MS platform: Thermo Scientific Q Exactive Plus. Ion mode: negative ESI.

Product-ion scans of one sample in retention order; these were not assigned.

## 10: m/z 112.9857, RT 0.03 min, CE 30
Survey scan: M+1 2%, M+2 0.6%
50.5750 | 78
51.3577 | 65
70.6065 | 100
70.6103 | 83
88.4707 | 81
90.7227 | 78

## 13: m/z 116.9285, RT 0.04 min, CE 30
70.3977 | 100
98.7518 | 67
101.1008 | 88
112.4896 | 81

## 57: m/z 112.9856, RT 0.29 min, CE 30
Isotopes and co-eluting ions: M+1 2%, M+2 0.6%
59.4363 | 34
64.2905 | 35
69.2772 | 100
79.9260 | 40
87.3874 | 34
87.4199 | 39
93.2145 | 37
93.8687 | 38
97.4365 | 40
97.5471 | 36
103.7541 | 35
109.4624 | 39

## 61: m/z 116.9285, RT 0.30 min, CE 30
58.8159 | 74
70.3955 | 96
97.4395 | 100
107.4667 | 63

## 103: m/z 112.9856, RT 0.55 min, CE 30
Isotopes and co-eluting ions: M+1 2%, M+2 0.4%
53.1782 | 35
69.2785 | 100
88.8880 | 36
90.7424 | 36
97.4379 | 45
99.9170 | 45

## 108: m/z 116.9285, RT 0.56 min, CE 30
72.0475 | 82
73.9526 | 100
81.0794 | 93
93.0397 | 90

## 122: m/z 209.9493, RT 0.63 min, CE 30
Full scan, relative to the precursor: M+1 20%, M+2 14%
61.9884 | 100
120.9547 | 19
158.8272 | 15
164.9446 | 21
209.9494 | 66

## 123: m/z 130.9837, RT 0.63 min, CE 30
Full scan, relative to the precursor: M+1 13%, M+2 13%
71.0534 | 65
92.9974 | 52
102.9890 | 100
122.0990 | 57

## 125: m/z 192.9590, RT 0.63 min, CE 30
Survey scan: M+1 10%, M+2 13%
61.9884 | 86
62.9883 | 5
78.9589 | 6
155.2012 | 6
164.9639 | 100
192.9592 | 19

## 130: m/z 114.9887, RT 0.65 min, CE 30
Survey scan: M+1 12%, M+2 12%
62.7278 | 16
68.1328 | 100
69.8439 | 16
71.9443 | 15
76.3496 | 15
89.6511 | 17
97.4365 | 19
97.4417 | 39

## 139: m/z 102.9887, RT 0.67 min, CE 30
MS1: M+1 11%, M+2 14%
51.9025 | 16
63.3448 | 15
68.1741 | 100
81.6624 | 15
89.4796 | 16
97.4356 | 18
97.4413 | 37

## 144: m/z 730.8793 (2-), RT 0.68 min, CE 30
130.9835 | 21
132.9808 | 3
158.9785 | 100
159.9797 | 15
160.9756 | 14
272.9588 | 98
273.9601 | 30
274.9571 | 39
275.9574 | 4
386.9392 | 16
387.9407 | 8
388.9376 | 13
500.9195 | 16
501.9213 | 14
502.9189 | 30
503.9196 | 5
615.9008 | 3
616.8996 | 16
617.9005 | 4
730.8794 | 16

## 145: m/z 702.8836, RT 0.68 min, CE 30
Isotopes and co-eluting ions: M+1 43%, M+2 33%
130.9835 | 42
131.9848 | 4
132.9812 | 5
158.9784 | 100
159.9796 | 15
160.9758 | 14
174.9557 | 3
216.9693 | 5
244.9646 | 8
272.9586 | 82
273.9601 | 28
274.9568 | 34
275.9582 | 4
428.9187 | 5

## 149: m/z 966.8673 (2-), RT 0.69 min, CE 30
145.3074 | 24
158.9778 | 100
166.2945 | 27
184.6781 | 25
214.9199 | 24
223.7748 | 23
272.9585 | 90
288.9382 | 27
313.2644 | 27
321.9685 | 27
495.2873 | 27
733.0346 | 28
1048.7400 | 30
1685.5532 | 28

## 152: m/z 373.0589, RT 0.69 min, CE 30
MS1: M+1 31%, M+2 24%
102.9886 | 6
130.9835 | 62
145.0980 | 3
157.9944 | 6
158.9784 | 100
159.9798 | 4
214.0572 | 3
231.0836 | 18
259.0783 | 28
373.0588 | 34

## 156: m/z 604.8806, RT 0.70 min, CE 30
65.0115 | 32
158.9784 | 100
174.9552 | 75
222.0370 | 64
272.9599 | 37
274.9585 | 39
275.0552 | 42
296.1160 | 58
322.1374 | 84
388.0447 | 34
523.1852 | 39

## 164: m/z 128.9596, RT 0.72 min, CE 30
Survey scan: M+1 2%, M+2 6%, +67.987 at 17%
52.7638 | 71
67.4245 | 85
68.9306 | 75
73.7594 | 73
75.9953 | 85
83.3847 | 75
91.1603 | 74
106.9889 | 100

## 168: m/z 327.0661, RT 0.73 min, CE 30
102.9886 | 4
130.9835 | 51
131.0825 | 3
131.9845 | 4
158.9784 | 100
159.9798 | 10
173.1043 | 5
174.9563 | 8
176.0439 | 32
231.0835 | 9
242.9399 | 8
244.0315 | 14
259.0785 | 23
260.0062 | 3

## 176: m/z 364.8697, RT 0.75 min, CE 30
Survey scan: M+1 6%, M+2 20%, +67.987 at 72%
112.9855 | 100
128.9594 | 16
196.9469 | 12

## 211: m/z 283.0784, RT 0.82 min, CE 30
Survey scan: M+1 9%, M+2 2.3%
61.9884 | 100

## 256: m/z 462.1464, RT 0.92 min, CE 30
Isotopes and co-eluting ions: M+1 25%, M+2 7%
61.9884 | 100

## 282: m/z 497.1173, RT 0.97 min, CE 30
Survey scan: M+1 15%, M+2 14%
61.9883 | 3
78.9589 | 4
96.9600 | 100
96.9692 | 18
128.0353 | 4

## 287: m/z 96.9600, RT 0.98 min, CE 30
78.9590 | 6
79.9573 | 4
96.9600 | 100

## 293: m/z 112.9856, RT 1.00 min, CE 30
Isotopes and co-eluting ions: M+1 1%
50.3193 | 77
65.8021 | 80
68.3481 | 81
95.9983 | 100
96.0194 | 81

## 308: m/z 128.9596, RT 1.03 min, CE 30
77.4918 | 68
96.6841 | 71
97.4389 | 100
125.8028 | 69

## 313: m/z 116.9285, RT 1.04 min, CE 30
70.6049 | 96
77.2673 | 100

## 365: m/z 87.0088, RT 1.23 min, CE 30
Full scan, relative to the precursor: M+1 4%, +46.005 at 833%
70.6054 | 27
87.0088 | 100

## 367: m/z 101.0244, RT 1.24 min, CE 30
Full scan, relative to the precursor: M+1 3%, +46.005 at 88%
54.3956 | 74
56.7379 | 78
67.1276 | 72
69.3767 | 74
70.3046 | 100
83.2708 | 72
95.6322 | 68

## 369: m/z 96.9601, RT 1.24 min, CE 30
68.9787 | 1
78.9590 | 22
79.9573 | 4
96.9600 | 100

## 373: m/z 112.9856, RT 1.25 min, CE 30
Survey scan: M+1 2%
52.6576 | 86
60.1238 | 97
78.5622 | 98
89.6753 | 100
90.6606 | 85
98.4789 | 91

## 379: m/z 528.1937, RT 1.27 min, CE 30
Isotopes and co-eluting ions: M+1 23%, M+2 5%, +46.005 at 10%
128.0352 | 100

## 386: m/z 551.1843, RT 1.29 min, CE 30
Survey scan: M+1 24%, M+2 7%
108.0202 | 4
151.0261 | 100

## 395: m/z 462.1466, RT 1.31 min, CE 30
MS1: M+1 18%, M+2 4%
61.9884 | 100

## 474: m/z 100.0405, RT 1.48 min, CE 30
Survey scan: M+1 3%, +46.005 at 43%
72.9930 | 21
100.0403 | 100

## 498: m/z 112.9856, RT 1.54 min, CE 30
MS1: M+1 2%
51.1447 | 71
59.3351 | 77
59.5537 | 87
61.2100 | 75
70.0721 | 100
105.0440 | 76

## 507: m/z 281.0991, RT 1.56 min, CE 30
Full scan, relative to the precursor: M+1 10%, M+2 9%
61.9883 | 100
88.0406 | 4
130.0848 | 4
133.0152 | 6
149.0472 | 7
150.0419 | 52
254.0363 | 7

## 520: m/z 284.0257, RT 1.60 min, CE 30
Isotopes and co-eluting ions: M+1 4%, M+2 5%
61.9882 | 8
98.9567 | 27
114.0560 | 4
114.9516 | 20
142.9467 | 35
210.0254 | 7
228.0366 | 19
238.0196 | 4
256.0306 | 100
257.0334 | 5
284.0268 | 8

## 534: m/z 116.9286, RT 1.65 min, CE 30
50.5999 | 80
61.8016 | 100
71.3549 | 89
75.2495 | 81
78.1894 | 70
92.8697 | 80

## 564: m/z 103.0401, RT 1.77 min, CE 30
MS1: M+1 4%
55.1742 | 100

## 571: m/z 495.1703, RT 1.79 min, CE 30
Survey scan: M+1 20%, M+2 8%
61.9883 | 100

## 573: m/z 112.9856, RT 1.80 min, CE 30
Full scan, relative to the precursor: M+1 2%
55.7054 | 95
61.9993 | 94
72.4610 | 88
74.4300 | 83
75.7975 | 87
109.6828 | 100

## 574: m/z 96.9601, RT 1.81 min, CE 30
78.9590 | 67
79.9573 | 4
96.9600 | 100

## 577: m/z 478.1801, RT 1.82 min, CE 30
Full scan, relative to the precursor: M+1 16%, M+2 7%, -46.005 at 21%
67.9537 | 43
74.0068 | 18
116.0174 | 98
281.1593 | 8
310.1817 | 7
315.1499 | 11
366.2157 | 17
398.1877 | 22
419.0025 | 8
432.1734 | 100

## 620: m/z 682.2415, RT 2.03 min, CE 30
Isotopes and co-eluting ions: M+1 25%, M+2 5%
61.9884 | 100

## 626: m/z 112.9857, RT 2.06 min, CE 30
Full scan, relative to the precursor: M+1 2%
57.6691 | 87
59.7115 | 86
80.1967 | 81
92.4698 | 100

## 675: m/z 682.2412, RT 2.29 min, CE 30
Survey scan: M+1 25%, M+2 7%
61.9884 | 100

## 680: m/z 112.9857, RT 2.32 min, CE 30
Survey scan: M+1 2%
54.7413 | 100
81.8940 | 90
103.2059 | 92
110.9386 | 88

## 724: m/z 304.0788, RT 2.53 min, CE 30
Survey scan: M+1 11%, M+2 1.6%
61.9883 | 100

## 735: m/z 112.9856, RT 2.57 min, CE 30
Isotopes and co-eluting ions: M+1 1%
58.4690 | 83
80.6527 | 100

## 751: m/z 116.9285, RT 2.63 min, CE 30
59.9502 | 100
73.5044 | 96
81.4104 | 89
84.2847 | 97
99.9106 | 90

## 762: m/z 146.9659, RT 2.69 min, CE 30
61.9883 | 100
87.9256 | 5
89.0249 | 3
102.9487 | 12
103.0402 | 4
129.0194 | 11

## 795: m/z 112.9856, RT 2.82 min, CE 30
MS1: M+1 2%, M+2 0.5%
51.7566 | 80
52.1601 | 91
89.7905 | 100
94.7932 | 96
103.2484 | 94

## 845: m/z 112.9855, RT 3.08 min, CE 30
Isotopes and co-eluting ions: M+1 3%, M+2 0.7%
54.8221 | 89
67.6713 | 100
90.4601 | 88
104.4860 | 92

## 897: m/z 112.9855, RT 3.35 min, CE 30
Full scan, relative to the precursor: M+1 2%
52.3500 | 100
92.3893 | 83
97.4807 | 71

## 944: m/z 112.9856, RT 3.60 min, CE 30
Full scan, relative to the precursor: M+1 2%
72.0626 | 100
78.2885 | 87
83.3242 | 75
88.8969 | 84
89.6909 | 87
90.5084 | 90
102.3075 | 84

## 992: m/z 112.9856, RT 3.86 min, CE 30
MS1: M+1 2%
50.8249 | 82
54.1025 | 100
54.6194 | 79
74.2462 | 85
80.8193 | 83
91.2090 | 77

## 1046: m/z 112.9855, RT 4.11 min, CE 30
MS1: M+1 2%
54.5294 | 95
63.4109 | 85
75.5861 | 100
94.1767 | 97
95.8198 | 99
105.1165 | 97

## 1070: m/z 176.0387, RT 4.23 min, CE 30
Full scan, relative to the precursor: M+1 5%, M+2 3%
84.0454 | 36
98.0246 | 99
128.0351 | 89
130.8345 | 8
132.0454 | 8
139.0019 | 7
176.0370 | 100

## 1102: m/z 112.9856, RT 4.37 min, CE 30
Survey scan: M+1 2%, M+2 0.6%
68.8713 | 100
71.7999 | 26
97.4382 | 56

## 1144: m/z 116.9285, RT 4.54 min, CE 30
69.5189 | 100
73.4833 | 37
80.9878 | 43

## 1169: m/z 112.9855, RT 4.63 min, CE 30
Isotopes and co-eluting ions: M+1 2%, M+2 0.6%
54.2271 | 44
54.8996 | 43
64.8467 | 36
68.7655 | 100
68.7689 | 89
73.7032 | 37
97.4373 | 97
97.4430 | 75

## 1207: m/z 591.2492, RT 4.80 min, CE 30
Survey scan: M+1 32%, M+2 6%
56.0266 | 5
135.0450 | 50
161.0243 | 4
291.1722 | 8
308.1993 | 3
334.1776 | 31
470.2289 | 27
471.2332 | 4
504.2170 | 100
505.2191 | 10
591.2496 | 56

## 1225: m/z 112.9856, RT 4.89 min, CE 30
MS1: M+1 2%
58.0040 | 52
69.5468 | 100
69.5499 | 65
94.9847 | 70
95.7797 | 52
97.4409 | 70
